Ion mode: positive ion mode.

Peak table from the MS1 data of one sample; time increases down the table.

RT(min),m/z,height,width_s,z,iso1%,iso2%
1.74,477.380,2.2e5,21,1,25,-
1.74,432.238,1.0e5,64,-,-,-
1.74,279.180,8.4e4,15,-,-,-
1.74,371.315,8.2e4,24,-,-,-
1.74,295.211,6.0e4,23,-,-,-
1.77,251.185,3.5e5,58,-,-,-
1.77,313.143,1.4e5,92,-,-,-
1.77,207.159,1.4e5,18,-,-,-
1.77,123.080,7.7e4,8,-,-,-
1.79,729.590,1.1e5,32,-,-,-
1.79,544.340,1.1e5,35,-,-,-
1.79,177.074,8.3e4,41,-,-,-
1.79,162.038,8.0e4,11,-,-,-
1.82,393.159,2.0e5,50,-,-,-
1.82,810.679,1.0e5,41,-,-,-
1.82,297.217,9.1e4,49,-,-,-
1.82,228.232,8.0e4,146,-,-,-
1.82,692.522,7.3e4,11,-,-,-
1.84,608.387,9.8e4,30,-,-,-
1.84,564.359,8.6e4,29,-,-,-
1.84,864.575,7.2e4,18,1,65,-
1.84,889.575,5.6e4,9,-,-,-
1.87,972.733,6.9e4,38,-,-,-
1.87,510.392,5.3e4,15,-,-,-
1.89,82.955,1.2e5,6,-,-,-
1.89,520.333,1.2e5,36,-,-,-
1.89,88.288,8.0e4,9,-,-,-
1.89,760.524,7.7e4,12,-,-,-
1.92,78.174,1.9e5,24,-,-,-
1.92,476.306,1.6e5,36,-,-,-
1.92,87.175,1.4e5,9,-,-,-
1.92,415.211,1.0e5,35,-,-,-
1.92,785.651,8.6e4,24,-,-,-
1.92,123.100,8.5e4,50,-,-,-
1.92,193.159,8.3e4,39,-,-,-
1.92,78.285,8.1e4,27,-,-,-
1.92,254.211,7.9e4,21,-,-,-
1.92,82.951,7.7e4,21,-,-,-
1.92,870.692,7.0e4,27,-,-,-
1.92,284.294,6.6e4,92,-,-,-
1.92,731.576,6.3e4,26,-,-,-
1.92,313.175,6.2e4,58,-,-,-
1.92,132.066,5.6e4,18,-,-,-
1.92,89.618,5.5e4,11,-,-,-
1.92,866.588,5.1e4,12,-,-,-
1.94,358.367,1.3e5,38,-,-,-
1.94,277.199,5.6e4,21,-,-,-
1.97,473.264,7.1e4,44,-,-,-
1.99,87.623,2.4e5,26,-,-,-
1.99,256.227,5.1e4,20,-,-,-
2.02,217.107,1.4e5,71,-,-,-
2.02,87.735,1.2e5,24,-,-,-
2.02,125.090,6.1e4,32,-,-,-
2.02,269.099,5.9e4,18,-,-,-
2.04,214.180,1.0e5,62,-,-,-
2.04,91.054,9.9e4,20,-,-,-
2.04,230.211,8.7e4,18,-,-,-
2.07,280.136,2.2e5,53,-,-,-
2.07,163.133,1.6e5,36,-,-,-
2.10,352.132,2.1e5,32,-,-,-
2.10,357.087,1.7e5,23,-,-,-
2.10,216.196,1.1e5,23,-,-,-
2.10,272.222,1.0e5,39,-,-,-
2.10,149.060,8.2e4,52,-,-,-
2.10,864.574,5.5e4,12,-,-,-
2.12,237.169,1.4e5,41,-,-,-
2.12,302.243,1.4e5,39,-,-,-
2.12,239.212,7.0e4,24,-,-,-
2.15,388.253,2.4e5,41,-,-,-
2.15,269.185,1.1e5,50,-,-,-
2.15,583.226,1.1e5,41,-,-,-
2.15,208.169,1.0e5,50,-,-,-
2.15,343.295,8.7e4,44,-,-,-
2.15,180.175,7.3e4,18,-,-,-
2.15,75.055,7.0e4,80,-,-,-
2.15,252.188,5.8e4,12,-,-,-
2.15,288.289,5.7e4,11,-,-,-
2.15,285.094,5.6e4,18,-,-,-
2.15,733.586,5.5e4,14,-,-,-
2.15,123.080,5.2e4,20,-,-,-
2.17,432.280,1.8e5,41,-,-,-
2.17,271.092,1.5e5,122,-,-,-
2.17,517.168,1.1e5,32,-,-,-
2.17,309.126,1.0e5,41,-,-,-
2.17,156.138,8.5e4,70,-,-,-
2.17,247.088,7.8e4,30,-,-,-
2.17,257.222,5.6e4,11,-,-,-
2.17,174.113,5.6e4,36,-,-,-
2.20,344.227,2.4e5,30,-,-,-
2.20,180.102,1.5e5,24,-,-,-
2.20,198.185,1.4e5,27,-,-,-
2.20,225.196,1.3e5,33,-,-,-
2.20,219.050,8.1e4,38,-,-,-
2.20,290.123,5.9e4,26,-,-,-
2.22,212.164,2.6e5,23,-,-,-
2.22,193.143,1.7e5,47,-,-,-
2.22,230.175,1.4e5,33,-,-,-
2.22,501.145,1.1e5,23,-,-,-
2.22,183.102,8.4e4,39,-,-,-
2.22,243.206,7.8e4,33,-,-,-
2.25,251.175,4.0e5,38,1,18,-
2.25,505.097,1.3e5,35,-,-,-
2.25,148.060,1.0e5,33,-,-,-
2.25,300.289,7.4e4,56,-,-,-
2.27,300.201,2.6e5,38,-,-,-
2.27,221.170,1.8e5,39,2,46,-
2.27,283.175,1.2e5,36,-,-,-
2.27,183.076,1.0e5,27,-,-,-
2.27,231.124,6.7e4,56,-,-,-
2.30,445.075,3.4e5,39,1,24,-
2.30,218.066,2.5e5,39,-,-,-
2.30,444.079,9.7e4,32,-,-,-
2.30,193.002,5.6e4,14,-,-,-
2.32,192.159,2.4e5,38,-,-,-
2.32,302.196,2.2e5,18,-,-,-
2.32,197.044,1.7e5,27,-,-,-
2.32,451.063,9.6e4,33,-,-,-
2.32,311.252,9.4e4,18,-,-,-
2.32,142.123,7.0e4,21,-,-,-
2.32,241.191,7.0e4,12,-,-,-
2.32,193.134,5.3e4,52,-,-,-
2.32,158.118,5.0e4,36,-,-,-
2.35,244.081,3.1e5,29,-,-,-
2.35,256.175,3.0e5,38,-,-,-
2.35,457.146,2.8e5,20,1,28,-
2.35,523.205,2.7e5,18,-,-,-
2.35,185.056,2.2e5,41,-,-,-
2.35,499.145,1.9e5,33,-,-,-
2.35,428.084,1.7e5,21,-,-,-
2.35,400.243,1.5e5,50,-,-,-
2.35,215.055,1.4e5,39,-,-,-
2.35,198.149,1.4e5,26,-,-,-
2.35,196.097,1.1e5,39,-,-,-
2.35,276.071,1.1e5,51,-,-,-
2.35,139.123,1.0e5,39,-,-,-
2.35,456.151,9.4e4,23,-,-,-
2.35,539.200,8.7e4,17,-,-,-
2.35,412.125,8.5e4,42,-,-,-
2.35,445.055,8.2e4,14,-,-,-
2.35,224.128,8.1e4,82,-,-,-
2.35,461.049,6.8e4,23,-,-,-
2.35,167.107,6.7e4,65,-,-,-
2.35,526.158,6.7e4,29,-,-,-
2.35,489.102,6.4e4,20,-,-,-
2.35,441.332,6.0e4,32,-,-,-
2.35,243.047,4.3e4,8,-,-,-
2.37,484.146,2.9e5,50,-,-,-
2.40,183.149,1.2e5,36,-,-,-
2.42,511.158,4.6e5,32,1,23,-
2.42,543.184,3.8e5,24,1,19,-
2.42,465.152,3.0e5,20,-,-,-
2.42,212.149,2.2e5,33,-,-,-
2.42,510.161,1.5e5,26,-,-,-
2.42,221.065,1.4e5,53,-,-,-
2.42,461.358,1.2e5,38,-,-,-
2.42,305.250,1.0e5,45,-,-,-
2.42,493.147,1.0e5,14,-,-,-
2.42,215.066,9.6e4,74,-,-,-
2.42,541.169,9.3e4,23,-,-,-
2.42,481.147,9.1e4,14,-,-,-
2.42,464.155,8.9e4,15,-,-,-
2.42,599.221,8.3e4,27,-,-,-
2.42,498.162,8.3e4,42,-,-,-
2.42,177.112,7.4e4,36,-,-,-
2.42,524.209,7.3e4,11,-,-,-
2.42,371.315,7.1e4,60,-,-,-
2.42,172.097,6.8e4,36,-,-,-
2.42,528.154,6.5e4,41,-,-,-
2.42,228.123,6.0e4,38,-,-,-
2.42,483.149,5.9e4,44,-,-,-
2.42,213.050,5.8e4,12,-,-,-
2.42,192.138,5.6e4,8,-,-,-
2.42,200.164,5.2e4,6,-,-,-
2.45,600.241,2.5e5,39,-,-,-
2.45,114.091,2.1e5,44,-,-,-
2.45,606.131,7.1e4,48,-,-,-
2.45,274.092,6.3e4,12,-,-,-
2.45,237.060,5.5e4,11,-,-,-
2.45,272.087,5.5e4,27,-,-,-
2.47,169.134,2.0e5,39,-,-,-
2.47,198.087,7.8e4,33,-,-,-
2.47,175.071,6.6e4,30,-,-,-
2.50,302.098,2.5e5,39,-,-,-
2.50,181.026,1.1e5,33,-,-,-
2.50,217.082,8.0e4,11,-,-,-
2.53,138.091,2.3e5,41,-,-,-
2.53,255.061,1.2e5,33,-,-,-
2.53,139.087,9.4e4,68,-,-,-
2.53,222.052,5.5e4,15,-,-,-
2.55,588.194,9.8e4,47,-,-,-
2.55,573.108,7.7e4,47,-,-,-
2.55,266.087,5.9e4,24,-,-,-
2.58,451.123,2.1e5,62,-,-,-
2.58,545.069,1.8e5,32,-,-,-
2.58,523.086,1.3e5,56,-,-,-
2.58,236.076,7.1e4,29,-,-,-
2.58,490.064,6.9e4,50,-,-,-
2.58,663.453,6.8e4,33,-,-,-
2.58,86.060,5.2e4,17,-,-,-
2.58,492.063,4.9e4,9,-,-,-
